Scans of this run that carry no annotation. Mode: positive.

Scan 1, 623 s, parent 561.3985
146.0929 15
226.9528 13
247.0446 13
265.2644 13
277.2122 15
349.2329 13
492.6860 15
559.3295 16
559.4377 17
561.3931 100

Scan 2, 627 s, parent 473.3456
150.1304 8
185.0470 7
236.8971 8
249.1322 6
295.1736 8
306.0174 7
391.9365 6
455.3217 6
470.7834 13
473.3427 100

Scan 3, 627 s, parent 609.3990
165.0821 16
172.1366 17
289.1763 17
317.2035 20
327.2300 41
328.2398 21
345.0686 16
482.0448 19
570.1644 29
609.3935 100

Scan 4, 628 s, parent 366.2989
210.0414 12
285.1430 12
323.1952 10
325.2100 14
327.1699 10
327.2264 100
328.2229 14
344.0380 12
354.2568 10
366.2969 88

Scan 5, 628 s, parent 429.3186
210.9711 8
307.2030 9
321.2180 9
332.2290 8
344.3112 9
356.2186 8
381.9423 9
407.2211 10
426.3078 14
429.3180 100

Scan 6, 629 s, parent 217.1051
97.9940 9
135.9277 11
137.0507 11
145.1035 11
185.0091 10
211.1995 9
213.0750 10
215.0258 11
215.1513 13
217.1031 100

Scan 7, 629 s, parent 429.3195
154.9380 13
198.1019 12
305.1171 15
311.2944 18
347.1012 14
394.7863 14
407.2043 13
413.2666 12
426.8247 20
429.3169 100

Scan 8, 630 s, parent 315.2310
166.9834 54
263.2003 51
271.9934 51
272.0590 51
272.2975 48
276.1811 50
278.6904 67
299.2084 48
313.2100 100
313.3130 58

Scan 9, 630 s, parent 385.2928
137.0997 9
155.9628 8
189.1685 8
263.2423 8
300.9218 10
327.2283 30
345.2398 10
349.6978 9
383.1878 8
385.2886 100

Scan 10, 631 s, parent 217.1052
115.0195 15
167.0183 10
175.0261 10
182.0917 18
182.1105 13
185.0470 10
186.0798 11
213.1185 15
215.2009 14
217.1042 100

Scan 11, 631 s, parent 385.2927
144.0052 6
144.9956 6
267.2094 6
272.9262 6
327.2255 23
328.2328 8
345.1020 7
355.2499 6
383.2558 9
385.2907 100

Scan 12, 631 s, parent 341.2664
97.9861 12
197.0752 12
239.8714 12
289.9586 11
295.6867 13
300.2006 11
309.2119 14
316.6613 13
323.2027 11
341.2665 100

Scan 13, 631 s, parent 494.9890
137.0460 11
171.0070 12
191.9911 30
193.0023 19
247.0538 12
306.0173 26
307.0237 23
492.2850 18
493.3216 14
494.9832 100

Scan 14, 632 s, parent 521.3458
165.1281 8
184.0740 7
327.2288 13
370.1408 7
381.1930 11
420.6708 8
448.0720 8
519.3203 11
519.7971 7
521.3425 100

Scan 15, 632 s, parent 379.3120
125.1408 11
182.0855 17
195.0938 11
267.1020 11
297.0401 12
306.9588 10
341.2161 10
348.1141 12
360.1431 10
379.3096 100

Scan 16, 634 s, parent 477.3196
139.0758 14
173.0622 14
176.0994 14
181.1021 14
202.0854 15
344.6806 15
439.1318 14
474.8145 14
475.3241 22
477.3157 100

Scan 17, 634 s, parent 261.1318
95.0844 9
128.9859 12
132.9051 13
169.0745 10
191.1940 14
206.9321 11
207.0896 12
213.1621 9
259.1599 12
261.1302 100

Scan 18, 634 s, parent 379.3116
182.0837 24
194.1914 12
195.0910 16
197.1339 12
199.1285 12
310.1786 13
343.2190 14
377.0843 13
377.1771 12
379.3076 100

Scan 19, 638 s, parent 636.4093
150.1304 15
184.0710 19
314.1202 14
327.2263 41
328.2307 17
329.2435 19
349.1733 14
579.4497 14
633.4227 15
636.4080 100

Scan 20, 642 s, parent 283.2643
119.0912 12
121.0998 13
127.8852 10
143.0825 13
179.1790 15
199.1706 11
203.1477 19
221.0678 11
236.2329 10
283.2627 100

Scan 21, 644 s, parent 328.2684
139.1369 66
226.0341 71
271.2752 63
285.0960 63
286.3076 100
300.2801 62
311.2931 67
319.2664 70
320.2827 72
326.3020 68

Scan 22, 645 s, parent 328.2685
97.1036 25
155.0470 27
184.2088 25
185.1310 26
209.1022 27
273.2487 26
274.0652 27
286.3093 100
326.1412 30
326.1987 32

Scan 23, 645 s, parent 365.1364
322.2711 100
323.1925 13
323.2724 32
324.2700 9
324.3466 10
326.2173 9
327.2337 14
337.2684 8
362.2576 8
365.1336 26

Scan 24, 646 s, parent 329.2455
176.8926 11
286.3080 26
287.3118 12
288.3141 11
309.7443 11
311.2522 12
320.7902 11
321.3857 14
327.2294 100
329.2429 55

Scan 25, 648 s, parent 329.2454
107.0519 13
183.0923 12
271.1671 10
283.1269 10
286.3105 44
287.0855 11
287.3125 15
327.1844 11
327.2254 88
329.2460 100

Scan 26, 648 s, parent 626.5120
322.2706 100
323.2708 36
324.2764 16
325.2108 44
326.2158 14
327.2314 98
328.2313 29
329.2444 67
623.0322 42
624.0284 19

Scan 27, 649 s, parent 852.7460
316.8104 11
322.2719 57
323.2777 16
458.2740 12
546.4656 11
553.4577 100
554.4632 21
576.4550 12
765.3254 12
810.4069 11

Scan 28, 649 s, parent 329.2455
232.2823 9
240.2694 8
244.0570 7
277.1512 8
286.3094 31
286.6910 8
318.1117 8
327.2308 51
327.3378 17
329.2455 100

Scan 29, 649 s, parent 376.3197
116.0529 13
282.9595 7
303.1494 9
332.0187 7
343.7946 10
355.2728 7
360.1018 9
367.1835 7
369.1577 8
376.3186 100

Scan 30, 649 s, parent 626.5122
322.2716 52
323.2722 29
324.2739 17
325.2140 43
327.2285 80
328.2299 27
329.2443 100
330.2466 15
623.0303 46
624.0281 18

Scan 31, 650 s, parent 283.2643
115.0346 82
163.1481 81
172.0323 100
195.1161 88
199.1117 100
240.2663 81
245.2212 88
247.1010 84
249.0067 82
267.0860 90

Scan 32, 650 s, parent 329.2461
128.0181 7
137.1370 13
171.0782 9
271.2434 12
281.1479 7
286.2992 10
289.2645 6
327.2249 49
327.3329 25
329.2442 100

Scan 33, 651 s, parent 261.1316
135.0059 9
137.1300 9
155.0867 9
169.0228 10
182.9414 12
239.1355 9
241.9567 14
259.1191 10
259.2761 14
261.1311 100

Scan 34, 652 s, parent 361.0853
116.0522 24
133.0658 10
172.1129 100
173.1133 16
174.1058 16
201.9270 13
292.9146 12
339.6886 11
355.2276 10
359.2713 12

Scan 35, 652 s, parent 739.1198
116.0529 30
118.0456 6
172.1145 100
173.1174 17
401.0228 32
402.0239 16
403.0218 20
419.0381 12
421.0321 11
739.1182 61

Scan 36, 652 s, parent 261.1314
184.9415 7
199.9747 7
201.0851 10
203.1414 10
222.1818 8
242.9234 7
245.2274 9
258.9301 8
259.2802 11
261.1307 100

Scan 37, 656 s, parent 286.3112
105.0719 3
123.1186 3
157.1156 4
188.1516 3
213.1708 3
269.2230 6
275.0906 3
279.0294 3
284.3322 5
286.3098 100

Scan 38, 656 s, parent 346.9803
136.0231 38
137.0297 15
179.9941 100
184.0766 15
229.0811 16
281.9926 18
286.3076 17
307.1715 15
326.2452 22
346.9781 38

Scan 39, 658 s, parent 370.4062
95.0870 15
105.9837 15
192.1804 15
202.2127 20
311.2993 18
327.2218 20
328.2296 25
329.2456 29
348.7605 16
370.4031 100

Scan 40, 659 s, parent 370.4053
151.1099 10
161.1400 11
162.1293 10
172.1106 15
230.2453 12
269.3120 10
327.2263 22
328.2343 14
329.2463 22
370.4019 100

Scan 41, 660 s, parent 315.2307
167.1754 11
176.8980 8
187.1458 8
199.1482 8
227.1425 9
241.2107 10
293.1736 12
301.9724 9
313.2276 9
315.2294 100

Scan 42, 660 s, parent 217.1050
119.0847 7
133.9236 7
181.0540 6
186.1289 6
193.0478 9
199.1145 10
202.0572 7
209.0936 6
214.1193 9
217.1044 100

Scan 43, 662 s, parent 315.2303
109.1001 10
156.0175 13
173.0885 8
227.1725 10
265.2489 8
279.2324 11
281.0878 10
306.0461 8
313.2124 8
315.2294 100

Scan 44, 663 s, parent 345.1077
156.1357 36
163.0759 13
184.0723 25
235.1971 12
250.2534 17
303.2428 15
312.2340 17
315.2642 12
343.0310 11
345.1051 100

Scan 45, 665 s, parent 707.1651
125.0029 21
156.1377 42
184.0714 73
297.2220 15
384.3615 14
385.0514 18
403.0570 22
405.0544 30
660.2147 14
707.1653 100

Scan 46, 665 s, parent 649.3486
156.1396 27
184.0737 6
327.2263 24
329.2441 11
329.2899 6
345.1061 100
346.1084 20
347.1006 10
348.1130 9
514.6912 6

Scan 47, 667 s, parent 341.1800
156.1404 27
172.1236 10
191.0784 11
193.0560 18
219.0336 11
223.2509 11
235.1451 11
311.1994 11
339.2302 10
341.1782 100

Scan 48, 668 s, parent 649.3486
156.1374 9
327.2287 21
329.2408 9
341.1683 8
345.1063 100
346.1088 20
347.1030 10
347.1927 61
348.1981 8
363.1785 4

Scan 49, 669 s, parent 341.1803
120.0225 11
145.0340 12
150.1303 11
163.0783 19
164.0582 14
195.0826 13
198.0218 12
216.0308 11
277.0880 11
341.1794 100

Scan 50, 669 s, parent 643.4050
145.0963 8
304.2242 8
325.1971 12
341.1762 100
341.8082 9
342.1790 24
345.1066 72
347.1929 12
356.1508 8
581.1702 9

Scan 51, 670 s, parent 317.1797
95.0866 16
105.0372 14
109.1001 14
110.9733 27
119.0173 15
145.0340 15
177.1653 14
260.1484 14
315.2249 21
317.1788 100

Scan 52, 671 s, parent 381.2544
123.0877 8
163.0174 7
209.2259 7
317.1757 8
323.0146 7
323.1955 10
341.2065 15
359.2072 7
379.2849 21
381.2534 100

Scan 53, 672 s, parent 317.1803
95.0845 12
115.0517 12
120.0793 12
159.1138 13
177.1257 12
221.1241 15
237.1884 13
251.0995 13
315.2245 13
317.1795 100

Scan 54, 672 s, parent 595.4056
301.2101 11
317.1787 100
318.1815 44
319.1817 8
323.1901 11
327.2322 32
335.1882 66
336.1934 23
452.7142 8
593.3709 8

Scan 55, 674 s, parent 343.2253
184.0800 7
229.0329 7
230.1366 7
273.1835 8
296.9611 6
304.2595 8
320.1878 6
327.2165 6
341.2434 6
343.2242 100

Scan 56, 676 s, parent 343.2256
115.0985 4
197.0500 4
229.1323 4
235.1054 3
265.1087 3
304.2583 4
324.2318 4
341.1683 5
341.2107 8
343.2238 100

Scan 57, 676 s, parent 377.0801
121.0845 4
135.0035 6
154.9850 4
173.0779 5
173.1198 4
243.9449 4
288.1518 5
295.1018 5
319.1666 4
377.0776 100

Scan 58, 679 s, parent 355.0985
156.1380 100
157.1402 12
355.0960 33

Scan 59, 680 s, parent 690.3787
156.1374 4
184.0728 7
377.0779 100
378.0800 18
379.0747 21
380.0803 3

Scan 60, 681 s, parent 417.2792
131.0828 10
150.0865 11
184.0737 10
266.2798 10
335.1628 10
354.2867 10
377.0793 42
378.3878 10
415.2798 10
417.2763 100

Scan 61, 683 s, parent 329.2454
119.0824 14
133.1025 14
245.9009 20
262.1584 13
285.2806 14
286.3093 25
287.3109 30
307.1227 14
327.2249 44
329.2451 100

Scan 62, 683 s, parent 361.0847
116.0540 31
172.1131 100
173.1169 13
174.1165 12
264.2740 12
279.9743 12
301.0786 11
317.1113 13
329.2285 15
361.0859 29

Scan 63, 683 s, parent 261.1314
119.0833 13
129.9936 10
162.9437 13
203.1492 12
207.0953 11
217.0998 11
221.0263 11
259.2311 13
259.2801 22
261.1303 100

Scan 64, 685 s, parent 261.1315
159.9446 9
215.0871 10
216.1771 8
217.1409 8
238.9446 5
241.9627 7
244.1097 9
247.9493 9
259.2814 15
261.1302 100

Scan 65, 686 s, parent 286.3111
105.0698 6
133.1080 6
135.0820 9
165.9756 9
172.0895 6
173.0935 10
185.1308 6
269.1876 6
284.2097 9
286.3091 100

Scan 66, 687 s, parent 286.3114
105.0698 5
133.1011 6
149.0909 5
149.1346 5
151.1097 8
157.1038 6
161.0944 9
162.0937 5
254.9964 6
286.3095 100

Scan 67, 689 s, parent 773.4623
116.0504 16
156.1332 30
172.1153 44
184.0726 70
367.2386 27
435.3158 46
439.1271 100
576.3926 17
771.9462 29
773.4603 79

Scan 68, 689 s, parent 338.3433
110.9769 9
116.0756 10
172.1146 100
173.1202 16
174.1190 8
292.6864 15
298.8781 8
304.3043 11
331.1235 9
338.3406 13

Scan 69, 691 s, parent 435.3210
149.0715 7
203.0513 6
208.1966 6
225.9742 7
252.1507 8
282.2816 6
314.6884 6
367.2385 6
387.1915 6
435.3184 100

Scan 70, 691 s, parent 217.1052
131.0008 9
135.1076 8
148.0358 10
187.0232 7
198.1580 9
199.0611 5
199.1032 10
217.1033 100

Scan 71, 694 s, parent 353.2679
186.1369 4
256.2948 4
263.2778 4
293.1802 4
323.2149 4
331.2232 5
332.3075 5
335.2878 4
351.2643 4
353.2655 100

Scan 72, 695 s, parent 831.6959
135.0035 18
184.0730 100
275.1006 17
353.2648 17
357.1920 22
572.1717 18
649.5703 19
652.5972 54
776.6077 30
831.6941 44

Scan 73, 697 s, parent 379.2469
176.9932 8
184.2087 8
293.1700 9
298.1010 11
311.1881 8
331.0583 8
357.2334 13
360.0753 8
377.2390 10
379.2450 100

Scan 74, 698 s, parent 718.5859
184.0742 100
380.2445 14
383.2269 17
426.3927 16
426.8243 16
549.5215 14
575.5380 14
577.5513 20
701.4413 24
718.5863 14

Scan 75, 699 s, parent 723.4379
184.0713 28
367.1891 29
373.2132 100
374.2187 33
391.7475 13
468.3276 13
701.4607 15
720.5844 15
721.4798 23
723.4337 44

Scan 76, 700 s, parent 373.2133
100.9678 11
109.1035 10
135.1184 11
148.1190 17
162.1352 10
229.9194 14
247.9300 12
371.1881 16
371.3602 13
373.2105 100

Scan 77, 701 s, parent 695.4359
135.0035 13
211.1331 11
237.0871 10
330.2332 13
367.1938 100
368.1956 35
373.2049 12
439.1282 13
440.1330 11
522.2545 11

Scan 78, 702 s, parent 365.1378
135.0821 14
210.0558 16
223.0399 16
268.1733 17
301.2257 15
325.2129 24
327.2274 23
336.9176 16
339.1936 18
365.1345 100

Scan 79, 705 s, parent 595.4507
268.2973 7
307.1997 4
307.2727 7
309.2175 100
310.2245 28
311.2231 6
327.2292 34
441.3365 4
579.5189 4
595.4421 18

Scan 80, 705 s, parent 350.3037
224.0707 3
268.3071 3
292.1964 4
307.2663 5
309.2169 100
310.2218 28
310.2769 4
327.2319 22
328.2381 6
350.3003 12

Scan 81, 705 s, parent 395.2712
144.1009 7
200.8990 6
216.0515 7
226.2194 18
227.2153 9
243.1749 5
286.1926 6
393.2015 10
393.3093 100
395.2691 53

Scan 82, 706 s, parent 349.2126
245.0717 3
309.2172 59
310.2199 20
327.2301 11
327.2780 3
328.2332 5
341.2458 3
347.2444 5
347.3017 4
349.2103 100

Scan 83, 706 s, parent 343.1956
105.0006 13
129.0899 7
147.1171 8
149.1348 8
253.0712 7
281.1146 7
285.2069 9
287.2326 17
341.2472 10
343.1931 100

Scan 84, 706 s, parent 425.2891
95.0884 6
132.0782 7
231.2068 6
234.0571 6
237.1638 8
238.2592 7
313.1628 11
423.2746 6
423.3711 7
425.2863 100

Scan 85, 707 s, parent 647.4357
264.2672 4
282.2971 4
327.2246 5
343.1937 100
344.1973 29
361.2033 33
362.2038 10
644.0159 4
647.4376 4

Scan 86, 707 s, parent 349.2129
107.0868 3
155.0544 3
173.0570 3
215.1776 3
303.1526 3
309.2176 25
310.2191 10
327.2257 5
347.1857 3
349.2105 100

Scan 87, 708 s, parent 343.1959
99.0806 9
147.0157 10
166.0321 10
203.0541 11
242.1362 9
243.2165 9
282.2634 9
287.2369 9
305.2507 11
343.1946 100

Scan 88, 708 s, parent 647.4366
264.2713 6
343.1935 100
344.1408 4
344.1948 29
345.2050 6
361.2057 28
362.2061 9
384.1819 4
470.3237 4
645.4319 9

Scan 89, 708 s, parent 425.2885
173.1355 11
177.1626 17
197.1311 14
308.2608 11
326.3054 22
327.3066 15
407.2483 11
407.3005 11
423.3597 18
425.2870 100

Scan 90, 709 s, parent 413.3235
145.1347 12
202.9633 12
325.2827 16
328.1208 12
374.2876 13
389.2148 12
391.2788 13
396.3023 13
411.1890 12
413.3199 100

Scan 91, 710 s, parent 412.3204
151.1441 7
184.0710 7
248.0654 8
312.3240 9
343.8720 7
371.2421 7
373.2619 8
410.3454 8
410.3795 16
412.3183 100

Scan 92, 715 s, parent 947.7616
319.1933 66
320.1980 22
321.1962 6
337.2047 89
338.2089 21
339.2093 4
355.2134 7
633.4751 100
634.4792 45
635.4801 9

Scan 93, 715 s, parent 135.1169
91.0567 24
105.0537 27
106.0643 73
107.0783 36
120.0794 40
121.0875 100

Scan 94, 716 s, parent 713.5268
357.2285 10
381.2299 34
382.2372 13
399.2389 100
400.2454 24
401.2384 8
414.3005 11
415.3066 9
417.2556 26
418.2549 11

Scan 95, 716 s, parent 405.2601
125.0007 9
137.1324 8
184.0746 13
199.1342 9
223.1471 9
265.2481 9
337.2714 100
338.2745 39
350.1002 9
403.2343 13

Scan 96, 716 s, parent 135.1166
102.0041 20
106.0656 25
107.0725 19
116.0508 25
120.0815 17
121.0880 100
122.0906 40
133.0636 14

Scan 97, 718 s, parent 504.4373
310.3066 26
340.7758 41
347.2904 32
347.7941 21
348.3095 18
354.2684 15
356.2959 22
366.2654 26
367.2801 18
504.4351 100

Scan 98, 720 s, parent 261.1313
105.0637 7
129.0717 6
133.1163 9
177.1626 7
203.1391 7
207.0896 6
245.2242 7
246.2381 8
259.2790 13
261.1299 100

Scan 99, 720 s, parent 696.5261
248.0590 12
350.3031 14
365.1401 15
366.2734 17
367.2734 18
369.2101 100
379.2864 16
693.4260 13
694.4456 17
696.5198 20

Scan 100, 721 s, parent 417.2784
107.0847 15
184.0763 13
245.0123 13
350.3031 100
351.3057 37
354.2716 14
369.2114 19
375.2631 19
415.2936 20
417.2792 97

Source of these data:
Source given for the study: mixed oral bacterial isolates
Mass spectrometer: maXis
Run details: material: biofilm extract
Title: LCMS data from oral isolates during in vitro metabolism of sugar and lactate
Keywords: oral bacteria
